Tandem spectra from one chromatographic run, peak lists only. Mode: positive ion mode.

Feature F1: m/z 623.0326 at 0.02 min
182.9672 23
204.9757 29
246.9218 20
248.9846 21
290.9577 22
291.9826 20
331.9528 18
347.9674 26
351.8123 22
366.0515 22
393.9727 44
413.9695 14
415.9778 14
455.9930 40
458.9052 22
477.8688 21
477.9899 29
540.0087 95
541.0105 28
558.0175 50
583.7365 20
619.6462 25
623.0308 100

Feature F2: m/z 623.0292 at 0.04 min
210.7784 10
215.0307 10
240.9884 10
247.9350 10
269.9488 7
291.9657 12
309.9520 12
325.1732 10
331.9535 10
393.9665 10
394.0115 10
394.1259 10
415.9746 14
425.9285 11
455.9856 15
475.9856 11
477.0090 6
477.9920 26
478.9837 7
495.9953 10
505.9296 9
527.9119 10
540.0024 50
540.9976 8
558.0200 20
583.2900 10
621.5238 9
623.0305 100

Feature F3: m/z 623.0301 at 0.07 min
125.9925 40
185.9561 19
206.9693 13
226.0475 22
239.1005 18
269.9351 24
289.9395 15
290.9225 12
303.0232 20
321.9444 18
329.1732 16
331.9579 18
351.9537 13
353.9472 14
393.9635 15
396.9134 20
403.9714 16
413.9832 16
475.9918 17
477.9863 23
478.0445 19
499.9821 20
540.0048 96
541.0054 25
558.0163 43
599.8500 20
621.3376 13
623.0309 100

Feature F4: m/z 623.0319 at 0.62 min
119.0876 19
144.1531 17
266.9351 18
290.0066 19
290.9168 11
331.9504 22
352.9430 17
353.9691 15
359.2530 15
393.9730 12
394.9550 18
395.8641 17
413.9738 16
415.9695 35
416.9476 15
455.9842 22
475.9917 13
477.9854 28
530.6099 18
540.0052 88
542.2307 21
558.0157 21
623.0291 100

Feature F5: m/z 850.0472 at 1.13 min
168.9439 7
478.9900 8
479.1945 6
480.2090 6
500.5191 12
509.8395 13
514.7484 6
537.8645 10
540.7129 10
547.2550 7
558.9570 9
561.6297 10
566.3885 6
585.1678 14
590.3439 11
646.9838 14
658.7526 6
661.1222 6
672.5801 9
674.2773 8
675.9715 12
713.5800 10
727.0194 12
735.1195 11
751.1765 12
804.9670 10
808.0038 100
808.1512 7
808.4055 7
808.8494 6
809.0185 24
810.0341 14
811.0019 10
834.9476 8
845.9666 6
850.0399 10

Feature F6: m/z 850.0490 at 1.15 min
144.1148 8
229.9221 12
240.0970 10
321.8083 11
434.8276 12
487.1342 9
498.7463 7
519.9348 15
531.8099 10
536.6252 12
548.1158 13
553.1444 9
563.0110 8
563.9879 10
572.2228 14
582.4302 10
601.1545 9
612.9978 10
629.8364 9
641.5144 13
649.8643 14
694.0201 10
706.1387 10
733.0623 8
746.7102 7
752.3594 8
763.0737 8
790.2635 9
795.6599 10
807.8406 7
807.9979 100
808.1401 8
809.0018 34
810.0012 10
811.1437 10
815.0550 8

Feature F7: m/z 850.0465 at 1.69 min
189.0453 12
237.1368 9
299.0596 11
434.7944 8
459.9614 7
522.9581 8
527.9570 7
539.4934 11
548.7257 5
569.9663 12
596.0088 6
603.9848 10
611.7139 6
634.4396 10
675.9717 11
679.8485 6
684.3915 6
695.9855 7
710.3765 8
710.8693 7
732.9600 8
748.6399 5
807.9967 100
808.0893 8
808.9946 23
810.0287 8
813.6879 8
850.0504 7

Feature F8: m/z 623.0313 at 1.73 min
105.9888 16
116.0635 13
125.9901 20
147.9512 12
154.9376 15
191.0597 16
226.9837 15
272.9315 12
311.9359 13
313.9474 17
326.3822 12
331.2196 25
337.8443 12
341.2032 13
341.2400 14
347.8560 17
348.1045 16
349.9641 15
352.9540 12
363.0720 15
393.9719 30
413.9768 21
415.9782 17
455.0124 18
471.2515 12
472.1020 12
474.0088 16
477.9924 36
496.0156 13
540.0059 49
558.0156 32
561.5925 17
577.5330 12
607.8166 13
621.4236 15
623.0292 100

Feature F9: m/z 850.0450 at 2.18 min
157.0853 11
336.1837 7
382.0445 12
426.8476 10
430.0778 8
445.0556 12
446.8692 10
455.8225 8
510.8008 5
511.4615 8
527.0668 9
544.3527 12
550.5808 6
567.9885 7
597.7720 8
635.7675 10
636.2939 7
643.1974 10
647.0499 8
649.7682 5
655.9957 7
675.9823 6
691.0333 9
693.9837 11
737.5582 13
776.6925 5
782.6151 6
806.3237 6
807.4850 9
807.5584 6
807.8861 9
807.9997 100
808.0950 6
809.0096 17
810.0196 10
812.8434 7

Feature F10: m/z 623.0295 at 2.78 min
146.0062 27
147.1085 22
180.1145 23
186.9656 23
201.0007 18
206.0887 17
267.9948 19
301.2362 17
304.7970 36
311.9498 51
317.1962 18
331.2195 19
331.9626 26
334.8764 22
336.9495 18
351.9638 19
353.9854 19
356.9538 20
375.9491 21
376.9905 20
393.9695 26
411.9841 17
413.9815 27
415.9781 20
435.9517 25
455.9875 31
456.9904 23
475.9871 37
477.9894 41
490.8136 18
539.9599 23
540.0115 100
540.9999 56
558.0242 31
610.6278 18
623.0322 85

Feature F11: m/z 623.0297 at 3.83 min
169.0162 19
180.0210 18
185.9476 23
191.9674 16
226.1307 16
246.9121 17
254.8656 22
285.9436 20
300.9740 22
308.9409 19
325.2122 22
327.9604 20
329.0486 19
331.2013 23
341.2286 16
350.9459 23
356.9401 18
363.1739 18
365.9752 18
374.2319 18
391.4070 16
401.8826 16
415.9620 25
416.9538 19
445.2190 18
457.9862 16
476.0000 16
477.9942 43
540.0032 100
541.0108 18
546.1348 18
551.1077 23
558.0106 33
560.0856 17
621.2299 18
623.0311 72

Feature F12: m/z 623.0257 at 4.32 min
124.0384 24
137.0768 28
205.0766 25
228.9704 24
245.9414 25
247.9282 25
287.9977 31
290.9368 24
302.9393 24
312.9650 27
320.8993 26
331.9540 42
332.2329 25
340.9567 28
350.2176 26
352.9573 24
353.9589 26
355.1754 25
378.0176 30
413.9633 25
413.9933 29
414.9791 32
415.9719 31
455.9838 42
472.2568 26
474.0038 34
475.1210 26
477.9849 29
478.9750 25
535.8698 24
540.0073 83
541.0134 29
558.0144 40
560.0364 26
601.2076 26
623.0324 100

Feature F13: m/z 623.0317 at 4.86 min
100.8662 20
133.0892 21
155.0910 15
192.8913 20
246.9215 15
285.9605 21
290.9540 22
292.1318 23
301.7644 18
309.0634 15
341.2288 19
353.9518 14
364.1635 19
390.4009 15
393.9683 18
395.9667 26
404.0456 18
413.9758 15
449.2339 21
455.9953 32
456.2809 19
462.8694 16
475.9921 22
477.9996 18
493.9916 20
503.0219 17
511.5154 15
540.0097 51
541.0182 33
542.8647 15
558.0220 26
558.1115 18
568.1501 18
575.1226 17
585.0238 15
623.0323 100

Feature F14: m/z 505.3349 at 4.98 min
105.0311 14
157.9910 11
158.9770 8
160.8801 8
178.0686 12
220.9680 8
226.1367 9
228.9946 12
231.1687 13
237.2531 10
273.1810 12
280.1644 7
286.8250 10
307.0988 8
316.8705 10
317.8337 6
321.9973 9
330.8386 6
335.2001 10
349.0284 8
365.9980 11
388.6549 11
394.7216 10
402.8237 8
429.1999 11
438.4830 7
444.3302 8
447.1842 11
447.9707 11
448.2526 11
451.7190 9
459.3646 8
460.8059 5
470.7550 7
483.1497 10
505.3347 100

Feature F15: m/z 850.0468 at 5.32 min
140.9961 9
146.0928 8
223.1039 5
231.0963 6
288.9333 10
291.0117 8
317.2458 6
345.2359 9
348.8800 5
373.1983 5
381.2484 7
463.8966 6
493.8264 6
495.1835 6
518.9971 6
520.7330 6
525.0469 5
532.6907 5
559.7378 6
608.9688 5
613.2245 8
630.3755 6
639.0146 6
643.9993 5
646.0542 5
685.0159 8
707.3123 7
725.6698 5
729.7454 5
753.0470 6
777.5626 5
799.9894 6
807.0671 7
807.9974 100
808.9994 15
813.0418 5

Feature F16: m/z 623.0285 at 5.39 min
145.9990 23
149.0218 26
168.1000 28
181.1216 26
187.9536 27
226.9775 24
254.0855 31
256.9932 28
272.8689 27
274.9713 24
303.1991 24
315.0789 25
331.9543 23
332.9329 25
349.9575 28
374.9476 28
379.9413 24
393.9697 27
402.2932 24
415.9643 28
435.9807 23
455.9939 36
457.4579 25
459.9443 28
473.0005 27
477.9767 38
478.0768 26
478.9944 26
538.0260 24
540.0087 100
541.0047 54
558.0066 24
558.0334 28
601.7736 31
610.9421 26
623.0351 71

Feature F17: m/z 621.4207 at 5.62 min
57.0312 33
133.0823 28
219.0484 38
249.9608 30
266.9933 32
268.2616 34
269.9409 30
271.9830 33
274.9284 47
312.8667 30
313.2009 29
331.9397 33
333.0344 29
356.9500 36
375.2209 35
389.2429 30
393.9851 30
416.9701 29
434.9643 32
437.3515 35
450.9250 30
455.9896 38
457.9937 28
477.9833 44
478.0681 35
478.9917 46
493.2299 32
496.0728 38
496.9498 33
526.7698 28
540.0051 57
558.0106 33
561.0834 30
573.8455 30
618.8637 48
621.4149 100

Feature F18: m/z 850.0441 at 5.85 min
104.0088 11
124.1050 18
154.0923 13
193.0071 9
196.1210 10
210.1119 10
225.0796 9
239.1061 14
247.1026 17
248.9184 11
255.1576 10
285.1071 10
330.9444 11
340.9018 16
526.9659 16
537.9843 10
541.1335 12
555.1143 13
585.9133 12
588.1434 12
634.7648 9
643.9937 10
675.9662 11
696.0638 10
710.6198 9
727.8397 9
729.0162 10
749.8911 10
749.9509 10
757.5591 16
779.0094 9
788.0071 11
792.9814 14
808.0016 100
808.4337 9
808.9988 40

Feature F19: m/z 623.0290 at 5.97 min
81.9864 28
120.0004 25
161.0969 30
230.9631 24
233.0948 31
234.9895 23
235.1267 23
238.9709 29
270.9774 24
309.9445 25
318.1774 31
321.9366 29
327.1652 27
327.3774 26
333.0815 26
343.0708 29
353.9590 43
354.9471 27
377.8245 29
393.9741 51
394.9544 24
465.3530 23
471.1949 22
476.0533 23
477.9916 32
478.0593 25
536.8322 23
539.4608 26
540.0076 70
540.9794 27
541.0352 25
552.7188 35
556.3608 25
563.1853 23
574.1072 23
623.0306 100

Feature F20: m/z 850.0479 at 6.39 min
95.0917 13
115.0911 8
133.9760 8
149.0316 7
211.0584 13
254.1016 7
292.9072 8
310.8065 7
379.1554 8
428.1919 7
501.1425 13
507.2534 13
527.6970 7
565.1144 8
567.0423 10
604.6939 9
611.0508 13
616.2510 17
616.3251 12
617.0656 11
619.0919 7
646.9238 8
659.6619 8
664.9929 7
677.0426 9
765.0471 9
766.9287 9
783.9953 12
795.9858 8
805.0300 8
808.0009 100
809.0009 14
809.0595 10
812.9515 9
817.3785 10
850.0406 16

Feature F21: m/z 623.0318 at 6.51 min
111.0664 27
124.0784 28
125.9678 22
125.9901 31
133.0862 59
139.0812 28
186.1348 29
188.1008 31
227.0615 24
267.9409 25
289.9411 25
290.1679 24
327.3381 30
331.9513 23
341.9637 30
349.2254 23
350.8768 23
357.1418 27
393.9670 25
395.9590 29
413.9616 26
414.2591 29
414.3319 24
418.1199 26
458.1344 23
477.9760 24
492.9035 24
494.0031 34
510.9986 27
518.0012 26
527.1125 28
540.0093 91
605.9066 30
613.6627 32
621.4027 25
623.0298 100

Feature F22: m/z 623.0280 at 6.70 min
101.1080 56
162.0801 65
217.0144 51
245.1194 58
271.1969 52
280.2943 43
289.9445 99
290.0122 46
322.8720 43
341.1407 52
348.9654 40
371.8861 51
373.2098 43
403.2270 47
419.0187 48
450.7901 45
452.2221 44
453.4404 54
457.0882 51
464.5390 48
474.1645 42
475.9875 83
477.9973 60
502.1708 49
521.0778 45
528.0576 55
530.7104 40
534.2840 62
536.2524 42
540.0073 98
545.2064 41
546.0097 42
558.0131 49
608.3066 43
621.1163 41
623.0333 100

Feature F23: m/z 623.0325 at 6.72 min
175.9213 25
178.0502 26
262.1209 23
276.1628 24
291.1577 16
293.1693 20
297.2406 16
337.0920 19
356.8639 24
369.9146 16
371.2348 16
387.0031 15
413.2726 19
429.1173 18
450.6848 15
454.1266 17
461.1645 19
472.2619 20
473.0917 16
487.4637 16
509.2925 18
528.0076 17
532.0946 16
533.0488 14
539.9965 37
540.9908 16
550.9963 18
557.5626 20
563.6674 14
577.9869 24
582.3395 14
595.0293 15
603.4235 21
621.0868 37
621.2156 15
623.0294 100

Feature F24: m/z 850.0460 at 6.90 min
117.0880 15
167.1041 9
172.0745 10
176.9140 9
177.1283 8
182.0942 13
227.2083 10
232.1309 14
275.1627 10
275.9315 14
286.2498 9
290.8524 8
290.9914 10
314.2609 9
319.2069 11
365.2266 10
487.0466 10
521.1550 9
529.0447 13
623.1293 13
627.0906 10
661.6031 9
663.0817 11
689.7379 11
728.3820 10
743.8775 9
751.9454 13
756.0010 10
763.0685 8
768.6580 10
807.9914 100
808.9922 21
811.3875 9
812.4240 8
841.0250 10
847.0603 8

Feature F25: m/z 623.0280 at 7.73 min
103.0380 39
122.0013 41
133.0824 44
139.1258 40
140.0747 40
149.0049 40
201.0882 42
202.7662 43
237.1094 39
250.9300 44
264.9349 59
271.8947 38
282.1512 51
288.9570 40
292.2305 37
293.1216 43
322.2116 46
325.2232 46
331.9581 42
335.1167 50
352.0210 42
352.9428 44
360.3989 39
397.2338 40
442.0664 55
455.9760 51
455.9920 43
475.9912 100
477.9789 60
495.9979 40
540.9954 50
558.0266 38
620.3640 44
620.4326 42
621.5029 38
623.0299 97

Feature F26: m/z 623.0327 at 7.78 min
67.9796 70
125.9936 62
149.1360 44
152.9791 44
164.9296 46
181.8985 62
229.1271 55
233.1862 57
241.1333 55
269.9457 60
287.9913 50
291.9349 47
299.9439 52
329.1750 46
332.9367 53
351.9538 64
357.0629 47
358.8871 49
374.0130 45
387.2182 49
390.6525 62
393.7863 52
395.9511 96
411.7947 56
422.2683 50
431.9805 62
455.9970 69
477.4167 57
477.9931 78
478.0902 56
540.0035 100
558.0107 77
574.3604 55
609.4350 49
621.4048 43
623.0280 95

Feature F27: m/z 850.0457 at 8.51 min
133.0870 8
184.0685 12
271.1118 10
293.2004 10
299.2764 13
321.2703 10
338.8791 7
341.3060 9
342.1402 9
363.2917 9
365.1089 8
371.1696 10
388.3378 7
407.2288 10
411.1979 14
516.2067 12
531.2465 14
633.5891 11
661.8334 7
662.6878 11
664.5724 9
676.0135 8
681.1349 12
770.5828 13
782.9323 8
783.3162 10
792.5121 11
806.9938 8
807.5360 12
807.9258 9
807.9999 100
809.0142 12
809.9843 7
812.3902 10
812.5659 9
850.0341 10

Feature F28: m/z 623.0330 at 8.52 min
133.9875 24
172.1658 27
177.1071 27
184.0685 25
185.1138 38
199.1366 24
250.7914 22
260.9474 19
291.2255 31
309.8643 29
317.1786 22
329.3302 34
331.7589 20
338.1074 28
350.2590 22
352.2411 21
391.2028 19
401.8032 44
470.3715 25
505.9020 28
507.3921 22
539.9971 24
543.0085 24
544.6682 20
557.1541 26
559.4792 24
567.6435 21
587.4692 27
611.9551 23
616.0683 19
619.4380 22
620.4675 22
620.9331 24
621.4162 20
621.5327 20
623.0295 100

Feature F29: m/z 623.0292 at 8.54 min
133.0870 43
164.9296 49
182.9671 37
189.9649 35
191.9758 40
200.1196 50
244.8393 42
245.1256 35
274.9286 34
276.1099 36
283.9070 47
285.2820 56
285.9572 38
302.8186 38
324.0841 44
331.9327 43
334.6946 41
335.2649 50
358.0891 30
393.9810 46
413.9677 29
415.9621 44
416.9784 30
453.2457 33
455.9872 32
467.2032 43
476.0154 32
492.1314 31
540.0089 41
541.0187 38
605.4075 30
613.3672 34
619.4428 62
620.3684 31
621.4222 100
623.0231 96

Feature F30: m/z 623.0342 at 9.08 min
117.0936 27
133.0823 25
186.1244 27
188.0980 23
200.1167 20
207.1316 20
209.1248 17
236.2407 18
267.1850 22
271.2295 20
323.1720 29
347.3665 18
365.3859 27
377.3340 24
381.2947 20
392.2766 19
417.2502 21
445.9785 20
452.4163 22
455.9793 26
462.2750 18
478.7377 26
496.3163 17
503.2402 20
519.3455 19
552.6628 22
590.3585 20
597.4315 19
613.5096 18
619.3633 35
620.3086 20
620.3588 30
620.6354 21
620.7345 20
621.4642 42
623.0342 100

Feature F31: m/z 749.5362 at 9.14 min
97.1065 11
108.0865 18
165.0469 16
173.1687 11
175.9554 16
184.0732 51
203.1341 12
302.8322 11
308.3088 16
325.2659 12
342.0075 16
363.1777 11
381.7412 12
385.1746 12
395.3062 10
406.3383 11
416.1748 11
459.2538 11
503.3071 12
510.3827 15
560.4196 18
585.2592 17
589.5520 11
615.3377 11
624.7179 11
664.0286 13
664.9818 12
672.5491 16
694.4547 16
711.3991 11
711.9473 17
713.5056 11
722.4704 10
745.5967 14
747.4078 14
749.5380 100

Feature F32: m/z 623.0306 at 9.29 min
117.0936 27
118.0960 27
125.9899 24
134.0379 27
153.0920 31
178.1083 24
184.8891 26
215.1206 37
242.2826 36
271.1572 31
284.8251 24
285.8123 24
311.2959 24
323.2575 26
351.9666 42
370.3155 27
372.1578 28
381.3079 29
386.1895 33
393.9791 46
475.9780 38
477.9634 28
478.9984 34
503.3246 27
540.0090 83
545.3589 29
558.0049 39
558.0381 33
579.6838 23
585.2252 26
602.8952 29
619.3806 28
620.4074 66
620.7092 43
621.4110 34
623.0320 100

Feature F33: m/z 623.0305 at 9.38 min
107.9666 33
108.0637 33
117.0979 50
137.1094 36
233.1646 29
244.1583 28
248.9214 40
263.0804 33
264.8503 29
266.7495 40
269.8658 49
275.8816 26
284.8117 25
286.0846 38
321.2555 28
335.2253 28
338.1105 32
341.2247 30
383.9659 26
393.2139 31
399.3080 30
416.9941 33
419.3478 26
452.1201 38
461.3689 32
487.3400 23
561.2619 25
600.3743 29
619.4470 36
620.3669 43
620.4352 33
620.6998 48
621.3622 100
621.4061 63
621.4389 58
623.0293 81

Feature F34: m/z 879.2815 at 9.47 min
87.0426 13
144.0647 11
172.1109 7
173.1191 7
186.1240 9
244.2579 8
270.8957 7
278.8748 8
282.8260 8
297.0998 7
314.2890 8
314.3348 10
317.3271 10
324.3166 10
328.7458 8
424.2721 8
442.2124 11
470.7507 10
471.1046 100
472.1076 32
473.1040 35
473.2010 8
474.1032 16
474.1606 9
475.1089 9
495.1169 7
506.3310 9
545.0762 9
563.3884 10
609.4052 7
650.4675 7
668.3851 10
726.8856 7
730.2231 8
816.4006 8
876.5945 8

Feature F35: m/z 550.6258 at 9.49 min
100.1109 10
125.0724 9
130.1586 8
131.1083 9
152.1540 9
164.0422 7
172.9883 7
185.0785 6
185.8826 9
221.1247 9
230.1482 7
235.1237 8
274.2828 8
297.2472 10
298.3552 8
315.0965 8
325.3234 10
356.6834 9
381.3036 7
383.1759 17
384.2117 10
385.1826 8
387.1162 10
417.2381 8
430.2838 9
443.2330 9
451.6514 10
466.3701 6
479.2599 7
493.2653 9
533.3008 9
547.3388 8
548.6605 7
550.6249 100

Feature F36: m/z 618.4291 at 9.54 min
87.0451 89
89.0590 61
102.0676 64
117.0925 46
133.0800 50
144.0742 52
147.1156 44
149.0873 47
154.0035 50
175.1350 43
177.1176 48
213.1543 51
215.1557 47
233.1738 42
239.1277 42
242.2859 38
254.7640 42
255.1100 50
284.8119 43
290.1576 60
337.1026 38
339.2961 44
343.1592 40
343.8003 47
377.0714 42
377.2143 40
413.2640 50
472.2614 40
483.3331 42
496.2321 45
525.2744 38
599.4296 39
610.4164 39
614.2484 46
615.5779 100
616.5416 63

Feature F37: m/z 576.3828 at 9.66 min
111.1228 16
113.1309 11
133.0835 12
133.1029 16
144.0741 11
145.0828 11
147.0456 12
153.1683 10
166.0940 24
177.1175 12
188.1010 15
222.1426 11
247.2119 12
265.1513 12
294.2351 13
322.2361 11
336.2461 20
373.1672 13
385.3712 13
439.2449 17
487.3840 13
489.2509 11
499.3899 12
502.3306 13
515.3798 10
529.3735 16
573.3597 18
573.4419 11
573.4946 13
574.3504 13
574.5453 17
576.3854 100

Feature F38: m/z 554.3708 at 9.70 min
122.0625 11
133.0842 19
144.0811 10
157.0975 11
166.0906 11
179.0513 10
179.0779 12
199.1642 10
230.0936 9
233.1948 10
242.2820 11
261.1235 11
271.2782 10
284.1812 10
285.2838 9
293.1788 10
307.0566 10
307.1646 10
313.1747 10
314.3026 9
327.2003 11
336.1576 11
371.0941 9
380.3012 9
385.2483 10
393.2610 10
429.1719 10
475.4068 9
479.9644 10
542.7110 10
550.6201 11
551.3639 13
551.6334 15
552.3851 11
552.6265 14
554.3688 100

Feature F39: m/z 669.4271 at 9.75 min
87.0453 47
108.0844 31
117.0979 16
145.0861 23
150.0159 14
158.1259 14
185.1299 15
188.1388 15
200.1186 34
203.1224 35
204.1313 16
214.0723 15
215.1381 16
223.1481 15
229.1431 28
230.1993 15
261.1662 27
291.2164 17
317.1039 14
321.2093 15
343.0928 18
356.0639 15
371.2439 40
465.3272 17
467.2031 14
483.3023 14
575.0649 18
632.4478 14
660.5189 14
666.6404 19
666.9471 23
667.3315 19
667.3966 16
667.4363 38
667.6138 27
669.4286 100

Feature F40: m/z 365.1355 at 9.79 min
102.1239 45
121.0348 47
123.0442 79
123.1126 83
140.0840 72
144.0766 38
145.0613 50
174.1092 100
175.9792 75
184.1628 64
192.9823 42
240.1802 78
246.2129 71
262.2140 80
281.1235 58
297.0930 75
301.1258 58
303.2684 53
305.0018 67
325.3557 45
328.1297 42
338.3412 43
349.3218 59
363.1550 66
363.2611 39
363.3180 82

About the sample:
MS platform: maXis
Run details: run type: blank
Study: CF Strains Todd Hewitt Agar
